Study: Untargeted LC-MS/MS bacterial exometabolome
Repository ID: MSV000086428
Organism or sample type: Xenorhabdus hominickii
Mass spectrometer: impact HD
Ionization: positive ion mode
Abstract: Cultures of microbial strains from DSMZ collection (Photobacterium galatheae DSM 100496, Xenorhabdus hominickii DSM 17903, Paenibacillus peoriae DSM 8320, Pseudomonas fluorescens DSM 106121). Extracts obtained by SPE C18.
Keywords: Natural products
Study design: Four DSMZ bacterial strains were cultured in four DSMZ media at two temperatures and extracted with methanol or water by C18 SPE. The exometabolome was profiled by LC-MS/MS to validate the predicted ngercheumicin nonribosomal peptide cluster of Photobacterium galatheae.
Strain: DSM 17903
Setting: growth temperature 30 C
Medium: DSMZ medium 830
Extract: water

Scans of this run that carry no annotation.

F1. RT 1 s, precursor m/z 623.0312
# ABUNDANT (40-100%)
540.003; 623.032
# LESS ABUNDANT (10-40%)
393.960; 413.967; 415.964; 455.981; 475.988; 477.983; 558.014
# LOW ABUNDANCE (0-10%)
289.925; 331.939; 351.947; 353.943; 457.976; 541.006

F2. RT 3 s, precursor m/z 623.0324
# ABUNDANT (40-100%)
540.003; 623.032
# LESS ABUNDANT (10-40%)
393.961; 413.968; 415.963; 455.979; 475.987; 477.983; 558.014
# LOW ABUNDANCE (0-10%)
289.924; 331.938; 351.948; 353.941; 457.979; 541.006

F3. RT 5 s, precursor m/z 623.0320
# ABUNDANT (40-100%)
540.003; 623.032
# LESS ABUNDANT (10-40%)
393.960; 415.963; 455.980; 475.987; 477.984; 558.015
# LOW ABUNDANCE (0-10%)
289.925; 331.939; 351.946; 395.958; 413.967; 457.978; 478.983; 541.005

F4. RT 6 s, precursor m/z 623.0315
# ABUNDANT (40-100%)
540.003; 623.032
# LESS ABUNDANT (10-40%)
393.960; 413.968; 415.965; 455.980; 475.988; 477.984; 558.014
# LOW ABUNDANCE (0-10%)
289.925; 331.940; 351.947; 353.942; 457.978; 478.978; 541.007

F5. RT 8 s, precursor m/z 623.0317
# ABUNDANT (40-100%)
540.002; 623.032
# LESS ABUNDANT (10-40%)
393.960; 413.967; 415.963; 455.979; 475.988; 477.983; 558.014
# LOW ABUNDANCE (0-10%)
289.923; 331.939; 351.947; 353.943; 395.956; 457.977; 478.981; 541.004

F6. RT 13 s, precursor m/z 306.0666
# ABUNDANT (40-100%)
164.897; 186.882
# LESS ABUNDANT (10-40%)
158.890; 204.897
# LOW ABUNDANCE (0-10%)
84.033; 104.950; 132.948; 207.974; 212.101; 246.116

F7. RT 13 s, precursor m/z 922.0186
# ABUNDANT (40-100%)
112.854; 114.852; 203.025; 219.002; 365.095
# LESS ABUNDANT (10-40%)
116.849; 381.067; 527.155; 689.217
# LOW ABUNDANCE (0-10%)
364.107; 366.097; 380.087; 430.715; 445.845; 529.830; 543.130; 671.768; 690.216

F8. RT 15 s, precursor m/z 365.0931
# ABUNDANT (40-100%)
203.026; 365.094
# LESS ABUNDANT (10-40%)
104.948; 142.996; 180.875; 185.012; 186.967; 213.981; 244.056
# LOW ABUNDANCE (0-10%)
131.965; 132.949; 164.898; 186.881; 196.852; 198.848; 199.961; 204.031; 207.969

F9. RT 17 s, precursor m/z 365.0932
# ABUNDANT (40-100%)
203.027; 365.094
# LESS ABUNDANT (10-40%)
104.949; 142.995; 164.898; 185.011; 186.967; 213.981; 244.057
# LOW ABUNDANCE (0-10%)
116.950; 132.949; 140.032; 146.967; 148.924; 160.001; 184.952; 204.031; 215.940

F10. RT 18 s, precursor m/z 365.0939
# ABUNDANT (40-100%)
203.026; 365.095
# LESS ABUNDANT (10-40%)
112.009; 132.950; 142.995; 174.008; 185.012; 236.978; 244.056
# LOW ABUNDANCE (0-10%)
126.028; 136.043; 146.968; 182.975; 216.054; 216.107; 234.063; 235.057; 283.111

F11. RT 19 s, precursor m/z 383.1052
# ABUNDANT (40-100%)
203.025; 230.115
# LESS ABUNDANT (10-40%)
112.008; 116.029; 137.009; 164.073; 204.031; 212.102; 253.058; 297.128; 298.130
# LOW ABUNDANCE (0-10%)
138.018; 155.057; 158.061; 174.004; 194.086; 202.963; 309.134

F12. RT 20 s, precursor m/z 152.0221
# ABUNDANT (40-100%)
109.993; 134.993
# LESS ABUNDANT (10-40%)
128.006; 152.022
# LOW ABUNDANCE (0-10%)
68.959; 79.976; 81.992; 92.962; 106.992; 109.010; 110.995; 129.013; 134.008; 135.997; 137.011

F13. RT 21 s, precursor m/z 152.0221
# ABUNDANT (40-100%)
109.992; 134.993
# LESS ABUNDANT (10-40%)
128.006; 152.022
# LOW ABUNDANCE (0-10%)
67.960; 70.013; 79.976; 81.992; 92.962; 106.992; 108.000; 109.008; 110.996; 126.016; 134.008; 135.996; 137.010; 138.016

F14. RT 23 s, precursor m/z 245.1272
# ABUNDANT (40-100%)
132.028
# LESS ABUNDANT (10-40%)
83.996; 86.012; 86.048; 112.009; 112.994; 116.030; 151.089
# LOW ABUNDANCE (0-10%)
70.012; 87.016; 94.977; 114.014; 133.029; 141.030; 153.066; 185.063; 197.100; 227.079

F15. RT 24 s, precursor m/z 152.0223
# ABUNDANT (40-100%)
109.992; 134.993
# LESS ABUNDANT (10-40%)
108.002; 128.007; 152.022
# LOW ABUNDANCE (0-10%)
64.960; 70.013; 72.886; 79.975; 81.992; 92.961; 108.037; 109.008; 110.995; 126.015; 134.009; 135.997; 137.011

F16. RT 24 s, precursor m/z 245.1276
# ABUNDANT (40-100%)
132.027
# LESS ABUNDANT (10-40%)
83.996; 86.013; 86.049; 112.008; 116.029; 151.088; 197.100
# LOW ABUNDANCE (0-10%)
98.050; 98.931; 139.050; 139.966; 141.031; 144.065; 150.936; 155.046; 181.069; 197.066

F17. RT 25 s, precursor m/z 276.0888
# ABUNDANT (40-100%)
138.018
# LESS ABUNDANT (10-40%)
95.999; 98.015; 126.016; 144.030
# LOW ABUNDANCE (0-10%)
83.996; 96.983; 98.930; 98.999; 108.986; 116.945; 126.999; 132.922; 134.959; 139.020; 145.032; 168.035; 230.115

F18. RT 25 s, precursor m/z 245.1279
# ABUNDANT (40-100%)
132.027
# LESS ABUNDANT (10-40%)
83.996; 86.012; 86.048; 112.009; 114.013; 116.029; 132.919; 141.029; 151.088; 197.100
# LOW ABUNDANCE (0-10%)
70.012; 83.014; 95.014; 109.033; 150.935; 154.048; 227.077

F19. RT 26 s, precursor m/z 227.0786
# ABUNDANT (40-100%)
70.013; 83.996; 116.029
# LESS ABUNDANT (10-40%)
84.032; 110.030; 137.067; 181.066; 209.109
# LOW ABUNDANCE (0-10%)
117.036; 120.016; 122.028; 125.031; 133.044; 134.037; 153.068; 154.039; 162.999; 183.083

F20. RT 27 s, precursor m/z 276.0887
# ABUNDANT (40-100%)
138.018
# LESS ABUNDANT (10-40%)
95.999; 126.015; 144.029
# LOW ABUNDANCE (0-10%)
68.980; 80.984; 83.997; 96.984; 98.014; 98.931; 108.986; 116.945; 127.000; 134.957; 139.020; 145.034; 150.935; 168.032

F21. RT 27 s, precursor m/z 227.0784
# ABUNDANT (40-100%)
70.013; 83.996; 116.030
# LOW ABUNDANCE (0-10%)
72.887; 84.032; 110.030; 112.008; 125.031; 130.010; 133.048; 137.034; 137.071; 146.024; 153.068; 154.035; 181.067; 181.101; 209.101

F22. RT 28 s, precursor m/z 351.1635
# ABUNDANT (40-100%)
164.073; 230.114; 267.114
# LESS ABUNDANT (10-40%)
86.049; 128.068; 144.029; 154.015; 168.070; 189.095; 194.089; 202.043; 212.102; 231.117; 268.118; 297.126; 315.141
# LOW ABUNDANCE (0-10%)
96.985; 333.149

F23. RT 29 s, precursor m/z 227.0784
# ABUNDANT (40-100%)
70.013; 83.996; 116.029
# LESS ABUNDANT (10-40%)
125.031; 181.067
# LOW ABUNDANCE (0-10%)
71.016; 85.001; 98.012; 117.033; 127.049; 133.045; 137.032; 153.068; 154.041; 158.942; 209.014; 209.102; 227.076

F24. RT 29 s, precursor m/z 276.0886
# ABUNDANT (40-100%)
138.018
# LESS ABUNDANT (10-40%)
95.999; 98.015; 98.930; 126.016; 144.030
# LOW ABUNDANCE (0-10%)
80.985; 83.996; 96.983; 108.986; 116.945; 127.001; 132.920; 134.959; 139.020; 145.034; 150.933; 168.033

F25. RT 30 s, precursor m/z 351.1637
# ABUNDANT (40-100%)
164.074; 212.101; 230.115; 267.115
# LESS ABUNDANT (10-40%)
86.049; 126.015; 128.069; 138.019; 144.028; 154.018; 189.095; 194.092; 202.041; 206.991; 231.116; 268.117; 297.129; 315.138

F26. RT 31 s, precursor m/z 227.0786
# ABUNDANT (40-100%)
70.013; 83.996; 116.029
# LESS ABUNDANT (10-40%)
125.030; 181.067
# LOW ABUNDANCE (0-10%)
84.999; 90.899; 98.016; 104.992; 108.038; 130.011; 132.048; 139.051; 153.067; 176.953; 182.066; 209.065; 227.079

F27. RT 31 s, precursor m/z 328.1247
# ABUNDANT (40-100%)
120.040; 132.042; 264.103; 292.100
# LESS ABUNDANT (10-40%)
91.008; 105.026; 130.026; 143.021; 144.045; 149.025; 161.035; 162.059; 166.054; 178.056; 202.058; 246.090; 265.107; 310.113

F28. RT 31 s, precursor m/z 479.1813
# ABUNDANT (40-100%)
138.018
# LESS ABUNDANT (10-40%)
126.016; 139.022; 144.030; 168.034; 186.048; 204.060
# LOW ABUNDANCE (0-10%)
83.997; 95.998; 98.014; 108.985; 127.014; 145.032; 169.038; 179.086; 187.051; 227.080; 298.070

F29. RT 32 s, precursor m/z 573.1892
# ABUNDANT (40-100%)
298.073
# LESS ABUNDANT (10-40%)
226.044; 299.076
# LOW ABUNDANCE (0-10%)
208.034; 276.088; 300.081; 350.059; 350.110

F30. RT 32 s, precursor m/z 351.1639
# ABUNDANT (40-100%)
164.075; 230.115; 267.114
# LESS ABUNDANT (10-40%)
83.997; 86.047; 128.069; 130.009; 138.017; 168.068; 177.002; 194.092; 202.044; 212.101; 297.128; 315.139
# LOW ABUNDANCE (0-10%)
126.016; 213.106; 289.054

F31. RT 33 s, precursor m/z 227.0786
# ABUNDANT (40-100%)
70.013; 83.996; 116.030; 125.031; 181.067
# LESS ABUNDANT (10-40%)
153.067
# LOW ABUNDANCE (0-10%)
71.016; 81.021; 85.002; 104.990; 126.035; 138.016; 150.934; 153.031; 154.075; 162.995; 182.068; 209.063

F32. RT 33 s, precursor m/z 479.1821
# ABUNDANT (40-100%)
138.018
# LESS ABUNDANT (10-40%)
126.016; 139.021; 144.030; 168.034; 186.048; 204.059
# LOW ABUNDANCE (0-10%)
83.998; 95.998; 98.016; 108.986; 116.031; 127.000; 145.036; 169.034; 179.087; 187.051; 249.063

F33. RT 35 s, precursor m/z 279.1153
# ABUNDANT (40-100%)
120.040
# LESS ABUNDANT (10-40%)
98.930; 107.006; 116.944; 132.028
# LOW ABUNDANCE (0-10%)
84.991; 86.012; 103.010; 121.044; 134.959; 136.039; 146.025; 148.988; 152.971; 158.964; 176.974; 191.053; 194.988

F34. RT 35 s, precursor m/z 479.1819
# ABUNDANT (40-100%)
138.018
# LESS ABUNDANT (10-40%)
126.015; 139.022; 144.030; 168.033; 186.047; 204.060
# LOW ABUNDANCE (0-10%)
98.013; 108.986; 145.033; 169.037; 179.090; 187.049; 205.063; 249.065; 250.067; 289.053; 435.149

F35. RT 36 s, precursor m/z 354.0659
# ABUNDANT (40-100%)
83.996; 121.969; 130.011; 177.003
# LESS ABUNDANT (10-40%)
73.955; 116.029; 131.010; 207.984; 245.059; 289.055; 307.066
# LOW ABUNDANCE (0-10%)
70.013; 111.997; 167.053; 179.001; 227.077; 267.114; 283.042

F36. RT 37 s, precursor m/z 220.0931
# ABUNDANT (40-100%)
98.930; 116.945
# LESS ABUNDANT (10-40%)
97.978; 124.036; 130.028; 134.959; 142.051; 152.972; 202.080
# LOW ABUNDANCE (0-10%)
90.008; 95.004; 96.037; 113.019; 115.994; 117.950; 132.007; 158.026; 184.068

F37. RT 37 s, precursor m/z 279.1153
# ABUNDANT (40-100%)
120.040
# LESS ABUNDANT (10-40%)
86.012; 98.930; 103.009; 116.945; 132.028; 134.959
# LOW ABUNDANCE (0-10%)
67.996; 107.006; 114.014; 121.043; 133.029; 136.038; 146.024; 152.973; 158.963; 176.976; 185.077

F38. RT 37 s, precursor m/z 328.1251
# ABUNDANT (40-100%)
120.041; 132.043; 149.025; 264.103; 292.100
# LESS ABUNDANT (10-40%)
104.991; 105.026; 116.031; 130.027; 143.019; 144.044; 161.036; 162.060; 166.054; 246.089; 284.046; 289.058; 310.112

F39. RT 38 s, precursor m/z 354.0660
# ABUNDANT (40-100%)
121.969; 130.011; 177.002
# LESS ABUNDANT (10-40%)
73.955; 83.995; 102.010; 111.997; 116.029; 131.007; 289.053
# LOW ABUNDANCE (0-10%)
129.029; 167.051; 179.003; 195.045; 207.983; 227.080; 243.021; 271.042

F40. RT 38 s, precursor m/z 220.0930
# ABUNDANT (40-100%)
98.931; 116.945; 134.959
# LESS ABUNDANT (10-40%)
90.008; 95.003; 124.035; 142.050; 152.972
# LOW ABUNDANCE (0-10%)
69.976; 71.902; 97.979; 113.019; 115.993; 130.027; 132.006; 157.042; 184.069; 202.078

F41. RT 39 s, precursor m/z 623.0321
# ABUNDANT (40-100%)
540.002; 623.032
# LESS ABUNDANT (10-40%)
393.961; 413.969; 455.980; 475.988; 477.983; 558.014
# LOW ABUNDANCE (0-10%)
289.926; 331.940; 351.946; 353.941; 415.964; 457.977; 541.003

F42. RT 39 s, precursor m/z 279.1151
# ABUNDANT (40-100%)
120.040
# LESS ABUNDANT (10-40%)
98.931; 103.011; 116.945; 132.027; 136.038
# LOW ABUNDANCE (0-10%)
86.012; 91.008; 107.006; 116.028; 121.043; 133.032; 134.958; 146.025; 152.972; 158.961; 176.977; 194.988

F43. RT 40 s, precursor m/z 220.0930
# ABUNDANT (40-100%)
98.930; 116.945; 124.036; 134.958
# LESS ABUNDANT (10-40%)
90.008; 95.004; 97.978; 152.972
# LOW ABUNDANCE (0-10%)
69.977; 70.012; 96.034; 113.017; 130.028; 142.052; 157.979; 158.025; 175.992; 202.079

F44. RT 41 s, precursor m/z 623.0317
# ABUNDANT (40-100%)
540.004; 623.032
# LESS ABUNDANT (10-40%)
393.960; 455.981; 475.988; 477.983; 558.014
# LOW ABUNDANCE (0-10%)
289.924; 331.938; 351.944; 353.943; 413.966; 415.964; 457.978; 541.006

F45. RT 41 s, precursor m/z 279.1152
# ABUNDANT (40-100%)
120.040
# LESS ABUNDANT (10-40%)
98.931; 103.011; 116.945; 132.027
# LOW ABUNDANCE (0-10%)
86.012; 91.007; 107.006; 121.044; 134.958; 136.038; 146.028; 148.986; 152.972; 158.963; 176.975; 178.105; 194.987

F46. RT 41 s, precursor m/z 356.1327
# ABUNDANT (40-100%)
83.996; 116.029; 167.050
# LESS ABUNDANT (10-40%)
102.010; 121.969; 129.027; 130.011; 177.002; 195.047; 213.061; 227.078
# LOW ABUNDANCE (0-10%)
70.012; 131.007; 144.066; 168.045; 178.043; 224.053; 289.052

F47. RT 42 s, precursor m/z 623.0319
# ABUNDANT (40-100%)
540.003; 623.033
# LESS ABUNDANT (10-40%)
393.960; 413.968; 415.965; 455.981; 475.988; 477.983; 558.015
# LOW ABUNDANCE (0-10%)
289.925; 331.940; 333.935; 351.947; 353.942; 457.976; 478.983; 541.005; 559.017

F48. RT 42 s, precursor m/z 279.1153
# ABUNDANT (40-100%)
120.040
# LESS ABUNDANT (10-40%)
86.012; 98.930; 132.027
# LOW ABUNDANCE (0-10%)
91.006; 103.010; 116.030; 116.945; 119.008; 121.044; 133.032; 134.959; 136.038; 137.043; 152.972; 158.964; 176.974; 185.078

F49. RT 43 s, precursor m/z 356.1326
# ABUNDANT (40-100%)
116.029
# LESS ABUNDANT (10-40%)
70.013; 83.996; 102.010; 167.050; 195.048; 213.062; 227.078
# LOW ABUNDANCE (0-10%)
104.990; 117.032; 129.028; 130.011; 144.066; 178.040; 181.066; 209.066; 224.052; 241.059

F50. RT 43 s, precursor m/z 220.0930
# ABUNDANT (40-100%)
98.931; 116.945
# LESS ABUNDANT (10-40%)
130.027; 132.007; 134.959; 152.972
# LOW ABUNDANCE (0-10%)
97.976; 117.948; 119.031; 124.037; 139.967; 142.048; 157.042; 157.978; 158.026; 184.071; 194.988; 214.998

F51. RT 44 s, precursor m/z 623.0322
# ABUNDANT (40-100%)
540.002; 623.032
# LESS ABUNDANT (10-40%)
393.960; 415.963; 455.981; 475.988; 477.983; 541.005; 558.014
# LOW ABUNDANCE (0-10%)
289.926; 331.939; 351.947; 353.942; 373.952; 413.968; 457.975; 478.984; 559.014

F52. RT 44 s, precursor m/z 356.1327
# ABUNDANT (40-100%)
83.996; 116.029
# LESS ABUNDANT (10-40%)
70.013; 102.011; 167.049; 178.042; 195.049; 213.059; 227.079
# LOW ABUNDANCE (0-10%)
85.001; 129.027; 130.010; 144.066; 163.044; 209.063; 224.054; 241.056; 292.968

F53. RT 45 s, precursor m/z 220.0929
# ABUNDANT (40-100%)
98.930; 116.944
# LESS ABUNDANT (10-40%)
130.027; 132.007; 134.959; 152.973; 157.042; 158.026
# LOW ABUNDANCE (0-10%)
90.007; 119.032; 124.036; 139.966; 157.980; 158.064; 175.057; 175.994; 184.066; 214.995

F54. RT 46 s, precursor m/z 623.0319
# ABUNDANT (40-100%)
540.003; 623.032
# LESS ABUNDANT (10-40%)
393.960; 413.966; 415.962; 455.979; 475.987; 477.984; 558.013
# LOW ABUNDANCE (0-10%)
289.925; 331.939; 351.947; 353.943; 457.975; 541.004

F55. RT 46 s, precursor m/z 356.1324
# ABUNDANT (40-100%)
116.029
# LESS ABUNDANT (10-40%)
70.012; 83.996; 102.011; 167.049; 195.048; 213.061; 227.079
# LOW ABUNDANCE (0-10%)
84.999; 129.028; 144.064; 168.035; 168.052; 178.041; 181.072; 196.049; 224.058; 241.057

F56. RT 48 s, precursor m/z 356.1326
# ABUNDANT (40-100%)
83.996; 116.029
# LESS ABUNDANT (10-40%)
70.013; 102.011; 167.049; 195.048; 213.061; 227.078
# LOW ABUNDANCE (0-10%)
84.979; 104.991; 117.032; 129.026; 130.012; 168.034; 168.053; 178.043; 224.053; 241.058

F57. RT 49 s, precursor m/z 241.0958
# ABUNDANT (40-100%)
98.015; 98.931; 116.944; 167.087; 195.085; 197.100
# LESS ABUNDANT (10-40%)
70.014; 109.030; 125.031; 134.959; 141.031; 151.052; 151.089; 152.973; 179.050
# LOW ABUNDANCE (0-10%)
198.961; 200.952; 200.994

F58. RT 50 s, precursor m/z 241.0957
# ABUNDANT (40-100%)
70.013; 98.015; 98.930; 167.085; 195.085
# LESS ABUNDANT (10-40%)
116.944; 134.959; 141.028; 151.053; 151.088; 152.973; 154.039; 179.052; 197.102; 200.989; 218.967
# LOW ABUNDANCE (0-10%)
125.035; 157.979

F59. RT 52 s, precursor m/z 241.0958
# ABUNDANT (40-100%)
98.015; 98.931; 116.945; 151.050
# LESS ABUNDANT (10-40%)
70.012; 122.055; 125.029; 134.958; 152.972; 155.045; 167.085; 168.090; 185.962; 195.085; 197.101
# LOW ABUNDANCE (0-10%)
141.029; 179.055; 223.080

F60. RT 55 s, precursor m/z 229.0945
# ABUNDANT (40-100%)
83.996; 86.048; 116.029; 183.083
# LESS ABUNDANT (10-40%)
70.013; 72.028; 138.055
# LOW ABUNDANCE (0-10%)
69.017; 83.000; 84.031; 85.001; 98.929; 99.047; 116.945; 127.011; 139.053; 155.086; 181.072

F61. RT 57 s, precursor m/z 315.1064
# ABUNDANT (40-100%)
149.024
# LESS ABUNDANT (10-40%)
104.990; 150.028
# LOW ABUNDANCE (0-10%)
70.015; 95.005; 98.931; 116.944; 152.971; 170.027; 172.917; 193.009; 194.970; 202.041; 231.008; 292.974; 313.083

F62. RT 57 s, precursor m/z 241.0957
# ABUNDANT (40-100%)
195.085
# LESS ABUNDANT (10-40%)
70.013; 98.015; 98.931; 116.945; 125.031; 134.959; 151.050; 167.086; 179.052; 223.085
# LOW ABUNDANCE (0-10%)
152.975; 154.039; 156.998; 168.088; 181.067; 185.964; 196.090

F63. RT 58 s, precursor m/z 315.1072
# ABUNDANT (40-100%)
149.024
# LESS ABUNDANT (10-40%)
104.990; 150.027
# LOW ABUNDANCE (0-10%)
98.930; 105.996; 116.029; 116.946; 134.959; 141.065; 148.974; 172.921; 185.027; 194.971; 202.972; 212.986; 233.038; 274.959; 292.964

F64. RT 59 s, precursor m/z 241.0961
# ABUNDANT (40-100%)
195.084
# LESS ABUNDANT (10-40%)
70.013; 98.015; 98.930; 116.946; 125.032; 151.052; 167.086; 223.083
# LOW ABUNDANCE (0-10%)
122.056; 134.959; 152.974; 154.039; 176.949; 179.051; 181.067; 185.963; 196.088

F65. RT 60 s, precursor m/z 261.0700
# ABUNDANT (40-100%)
98.930; 116.944; 167.050
# LESS ABUNDANT (10-40%)
134.960; 139.015; 152.973; 195.050
# LOW ABUNDANCE (0-10%)
83.997; 86.049; 99.935; 111.013; 122.021; 157.979; 158.965; 168.054; 170.026; 176.977; 194.990

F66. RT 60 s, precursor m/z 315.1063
# ABUNDANT (40-100%)
104.991; 149.025
# LESS ABUNDANT (10-40%)
116.945
# LOW ABUNDANCE (0-10%)
81.980; 98.931; 129.065; 134.957; 150.023; 151.026; 194.977; 212.989; 233.051; 274.954; 292.972; 299.021

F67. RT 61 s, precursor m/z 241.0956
# ABUNDANT (40-100%)
195.084
# LESS ABUNDANT (10-40%)
70.012; 98.015; 98.931; 116.945; 125.033; 151.051; 167.086; 179.052
# LOW ABUNDANCE (0-10%)
82.018; 134.959; 152.975; 154.040; 181.071; 185.962; 196.087; 200.991; 223.084

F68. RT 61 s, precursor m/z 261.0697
# ABUNDANT (40-100%)
98.930; 116.945; 167.048
# LESS ABUNDANT (10-40%)
83.996; 111.013; 134.959; 139.013; 152.973; 195.049
# LOW ABUNDANCE (0-10%)
86.049; 102.925; 122.020; 157.980; 158.965; 168.052; 170.031; 176.983; 200.949

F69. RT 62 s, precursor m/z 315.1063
# ABUNDANT (40-100%)
104.990; 149.025
# LESS ABUNDANT (10-40%)
116.945; 150.028; 194.970
# LOW ABUNDANCE (0-10%)
86.048; 98.931; 116.030; 132.064; 134.959; 141.066; 176.958; 192.002; 211.086; 212.985; 226.963; 233.047; 292.968

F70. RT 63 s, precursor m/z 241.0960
# ABUNDANT (40-100%)
98.014; 98.930; 116.945; 195.085
# LESS ABUNDANT (10-40%)
125.031; 134.960; 152.973; 167.085; 179.051; 185.966; 196.090
# LOW ABUNDANCE (0-10%)
70.011; 139.049; 151.052; 168.090; 194.990; 200.955; 200.986

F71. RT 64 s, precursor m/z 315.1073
# ABUNDANT (40-100%)
149.024
# LESS ABUNDANT (10-40%)
98.931; 104.989; 150.028
# LOW ABUNDANCE (0-10%)
116.944; 123.041; 134.023; 134.960; 141.066; 146.024; 152.972; 176.958; 188.895; 194.973; 201.096; 208.936; 269.143; 292.967

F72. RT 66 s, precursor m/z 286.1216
# ABUNDANT (40-100%)
141.065; 211.082
# LESS ABUNDANT (10-40%)
84.993; 96.035; 113.066; 169.065
# LOW ABUNDANCE (0-10%)
70.012; 110.025; 112.991; 116.030; 139.965; 142.070; 144.064; 156.043; 165.069; 217.928; 240.123; 243.913

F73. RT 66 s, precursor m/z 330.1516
# ABUNDANT (40-100%)
149.024
# LESS ABUNDANT (10-40%)
104.990; 116.029; 187.078
# LOW ABUNDANCE (0-10%)
72.030; 83.996; 86.049; 97.032; 98.930; 127.050; 141.064; 142.048; 150.031; 152.971; 170.053; 183.944; 219.982; 247.072

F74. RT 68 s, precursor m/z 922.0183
# ABUNDANT (40-100%)
922.017
# LESS ABUNDANT (10-40%)
173.060; 204.061; 262.117; 302.117; 391.170; 534.235; 719.313
# LOW ABUNDANCE (0-10%)
138.016; 168.032; 303.118; 329.120; 392.171; 445.187; 496.190; 630.262; 720.308; 721.311
